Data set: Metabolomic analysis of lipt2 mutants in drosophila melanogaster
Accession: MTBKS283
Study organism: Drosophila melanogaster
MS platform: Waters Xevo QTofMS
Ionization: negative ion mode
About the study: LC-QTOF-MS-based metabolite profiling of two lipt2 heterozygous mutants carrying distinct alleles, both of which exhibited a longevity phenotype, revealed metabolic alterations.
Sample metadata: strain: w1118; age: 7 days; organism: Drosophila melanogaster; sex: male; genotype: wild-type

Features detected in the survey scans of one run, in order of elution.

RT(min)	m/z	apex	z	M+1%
8.68	201.029	6.1e0	-	-
8.68	102.954	3.0e0	-	-
8.69	89.028	9.0e0	-	-
8.69	87.043	6.8e0	-	-
8.70	128.958	8.1e0	-	-
8.71	157.090	1.1e1	-	-
8.71	158.993	1.0e1	-	-
8.74	89.024	1.1e1	-	-
8.74	61.020	4.1e0	-	-
8.77	224.129	4.1e0	-	-
8.78	60.020	1.2e1	-	-
8.78	157.992	6.1e0	-	-
8.79	102.059	3.0e0	-	-
8.82	99.046	4.1e0	-	-
8.83	589.960	1.5e1	-	-
8.84	778.464	1.1e1	-	-
8.84	70.945	9.1e0	-	-
8.86	78.959	1.6e1	-	-
8.86	111.011	8.1e0	-	-
8.88	520.061	1.8e0	-	-
8.89	544.941	1.6e1	-	-
8.92	143.031	1.4e1	-	-
8.92	60.016	1.2e1	-	-
8.92	121.026	6.1e0	-	-
8.93	240.971	8.1e0	-	-
8.93	133.013	7.1e0	-	-
8.95	565.915	1.3e1	-	-
8.95	535.949	1.3e1	-	-
8.95	72.943	7.1e0	-	-
8.95	482.958	4.1e0	-	-
8.95	61.994	3.0e0	-	-
8.97	604.961	1.1e1	-	-
8.98	157.087	8.9e0	-	-
8.98	121.033	2.0e0	-	-
8.99	549.946	1.5e1	-	-
8.99	589.944	1.2e1	-	-
8.99	535.942	4.1e0	-	-
8.99	158.993	3.0e0	-	-
9.00	197.813	1.2e1	-	-
9.00	156.099	5.1e0	-	-
9.02	529.971	7.1e0	-	-
9.02	199.806	7.1e0	-	-
9.03	170.838	1.2e1	-	-
9.03	61.018	4.1e0	-	-
9.06	565.923	6.1e0	-	-
9.06	102.956	4.1e0	-	-
9.07	60.019	1.0e1	-	-
9.07	91.004	6.1e0	-	-
9.10	618.934	1.0e1	-	-
9.10	73.030	2.0e0	-	-
9.12	128.963	1.1e1	-	-
9.14	91.008	6.1e0	-	-
9.14	70.948	5.1e0	-	-
9.14	284.983	4.4e0	-	-
9.16	274.167	6.1e0	-	-
9.17	128.956	8.9e0	-	-
9.17	116.974	6.1e0	-	-
9.17	61.017	4.1e0	-	-
9.19	104.956	2.0e0	-	-
9.20	242.969	6.1e0	-	-
9.21	111.081	6.1e0	-	-
9.23	89.023	1.1e1	-	-
9.23	128.005	8.1e0	-	-
9.24	543.947	5.1e0	-	-
9.25	618.917	6.1e0	-	-
9.25	105.024	4.1e0	-	-
9.27	60.019	7.1e0	-	-
9.30	60.015	8.9e0	-	-
9.30	96.963	5.1e0	-	-
9.33	157.088	1.1e1	-	-
9.35	70.946	3.0e0	-	-
9.40	201.023	8.1e0	-	-
9.40	242.971	5.1e0	-	-
9.41	218.003	9.1e0	-	-
9.41	105.019	6.1e0	-	-
9.45	87.048	4.1e0	-	-
9.47	188.970	1.7e1	-	-
9.48	527.970	2.0e0	-	-
9.49	158.992	8.2e0	-	-
9.52	60.017	1.0e1	-	-
9.52	102.954	5.1e0	-	-
9.52	157.996	5.1e0	-	-
9.52	224.147	2.0e0	-	-
9.53	128.009	7.1e0	-	-
9.53	154.090	3.0e0	-	-
9.54	154.998	4.1e0	-	-
9.55	188.974	1.5e1	-	-
9.55	104.952	2.0e0	-	-
9.58	240.964	1.2e1	-	-
9.59	115.068	2.0e0	-	-
9.61	299.000	6.1e0	-	-
9.63	155.066	1.0e1	-	-
9.66	89.025	5.1e0	-	-
9.67	505.995	1.4e1	-	-
9.67	91.002	5.8e0	-	-
9.68	182.116	4.1e0	-	-
9.72	91.005	6.1e0	-	-
9.75	116.974	4.8e0	-	-
9.80	143.022	6.1e0	-	-
9.80	103.041	4.1e0	-	-
9.81	201.026	1.1e1	-	-
9.81	60.018	1.0e1	-	-
9.82	128.004	8.1e0	-	-
9.83	299.007	7.1e0	-	-
9.83	221.001	5.1e0	-	-
9.90	174.956	4.2e0	-	-
9.90	113.988	4.1e0	-	-
9.93	91.002	6.1e0	-	-
9.93	224.129	4.1e0	-	-
9.93	154.084	2.0e0	-	-
9.95	155.071	6.2e0	-	-
9.96	87.042	5.1e0	-	-
9.96	59.153	2.0e0	-	-
9.97	158.988	1.1e1	-	-
9.98	240.963	1.0e1	-	-
10.00	157.086	8.1e0	-	-
10.00	128.000	4.4e0	-	-
10.00	114.048	3.6e0	-	-
10.00	291.008	2.0e0	-	-
10.01	91.005	8.1e0	-	-
10.04	155.077	9.1e0	-	-
10.04	89.028	7.3e0	-	-
10.04	68.996	3.0e0	-	-
10.07	143.024	7.5e0	-	-
10.09	228.161	4.1e0	-	-
10.10	96.958	6.1e0	-	-
10.12	60.017	9.1e0	-	-
10.12	786.136	3.0e0	-	-
10.15	128.959	1.2e1	-	-
10.15	116.971	5.8e0	-	-
10.16	188.977	1.1e1	-	-
10.16	89.024	9.1e0	-	-
10.16	104.949	3.0e0	-	-
10.17	87.046	9.1e0	-	-
10.17	129.092	4.1e0	-	-
10.18	91.003	7.1e0	-	-
10.23	240.964	7.1e0	-	-
10.24	115.075	1.1e1	-	-
10.24	223.022	7.1e0	-	-
10.26	169.093	3.0e0	-	-
10.28	105.020	7.1e0	-	-
10.28	228.161	4.1e0	-	-
10.30	883.447	1.5e1	-	-
10.32	218.997	4.1e0	-	-
10.33	116.975	3.0e0	-	-
10.35	155.067	1.4e1	-	-
10.35	244.153	4.1e0	-	-
10.35	156.105	3.0e0	-	-
10.39	240.973	1.1e1	-	-
10.39	158.990	9.1e0	-	-
10.42	128.003	4.1e0	-	-
10.45	187.119	2.0e0	-	-
10.46	242.961	9.0e0	-	-
10.46	95.025	2.0e0	-	-
10.47	60.021	6.1e0	-	-
10.50	218.008	1.1e1	-	-
10.50	91.001	6.1e0	-	-
10.50	144.969	4.1e0	-	-
10.51	101.022	1.1e1	-	-
10.51	59.217	2.0e0	-	-
10.52	299.010	1.0e1	-	-
10.52	157.090	8.1e0	-	-
10.52	70.948	3.0e0	-	-
10.52	73.025	2.0e0	-	-
10.53	96.962	4.1e0	-	-
10.54	505.989	4.1e0	-	-
10.56	188.968	1.4e1	-	-
10.56	89.024	8.1e0	-	-
10.56	116.975	7.1e0	-	-
10.56	505.978	5.1e0	-	-
10.57	203.986	5.1e0	-	-
10.58	125.041	7.1e0	-	-
10.60	128.958	1.5e1	-	-
10.61	72.942	3.0e0	-	-
10.61	130.952	3.0e0	-	-
10.65	157.996	9.1e0	-	-
10.66	87.042	6.7e0	-	-
10.66	102.960	6.1e0	-	-
10.66	61.016	4.0e0	-	-
10.67	201.026	1.2e1	-	-
10.67	144.978	4.9e0	-	-
10.68	188.974	1.4e1	-	-
10.70	182.980	5.1e0	-	-
10.71	218.006	1.2e1	-	-
10.71	158.991	7.1e0	-	-
10.71	242.972	5.1e0	-	-
10.73	157.090	4.1e0	-	-
10.75	114.053	3.0e0	-	-
10.79	223.020	7.1e0	-	-
10.81	169.045	4.1e0	-	-
10.82	91.001	6.1e0	-	-
10.82	105.015	6.0e0	-	-
10.86	128.959	1.3e1	-	-
10.86	103.036	2.0e0	-	-
10.87	188.970	1.2e1	-	-
10.87	116.971	7.6e0	-	-
10.87	104.955	3.0e0	-	-
10.88	188.974	1.4e1	-	-
10.88	201.019	8.1e0	-	-
10.91	194.987	3.0e0	-	-
